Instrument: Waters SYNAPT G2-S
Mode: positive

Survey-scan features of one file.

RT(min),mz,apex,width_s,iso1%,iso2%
2.12,394.112,1.9e3,32,-,-
2.12,218.117,1.9e3,25,-,-
2.12,467.115,1.7e3,32,-,-
2.12,123.081,1.6e3,20,-,-
2.12,161.060,1.6e3,57,-,-
2.12,258.112,1.4e3,46,-,-
2.12,268.117,1.3e3,57,-,-
2.12,248.128,1.3e3,46,-,-
2.12,122.060,1.3e3,54,-,-
2.12,384.128,1.2e3,62,-,-
2.18,211.095,2.1e3,54,-,-
2.18,233.080,2.0e3,32,-,-
2.18,145.102,2.0e3,12,-,-
2.18,247.095,2.0e3,49,-,-
2.18,135.081,1.8e3,70,-,-
2.18,275.091,1.8e3,45,-,-
2.18,282.132,1.4e3,29,-,-
2.18,449.104,1.4e3,29,-,-
2.18,396.131,1.2e3,61,-,-
2.26,231.112,2.0e3,17,-,-
2.26,279.083,1.7e3,34,-,-
2.26,373.088,1.2e3,29,-,-
2.32,279.094,1.5e3,20,-,-
2.32,441.136,1.5e3,54,-,-
2.40,421.110,2.1e3,37,-,-
2.40,217.047,2.0e3,24,-,-
2.40,293.100,1.7e3,24,-,-
2.40,298.071,1.5e3,34,-,-
2.40,330.133,1.4e3,42,-,-
2.40,465.137,1.2e3,54,-,-
2.40,215.125,1.1e3,16,-,-
2.46,137.096,2.1e3,29,-,-
2.46,423.161,2.1e3,32,-,-
2.46,373.146,1.6e3,49,-,-
2.46,293.135,1.4e3,72,-,-
2.46,295.114,1.3e3,29,-,-
2.46,371.131,1.3e3,49,-,-
2.46,253.105,1.2e3,41,-,-
2.46,302.101,1.1e3,15,-,-
2.46,167.106,9.8e2,57,-,-
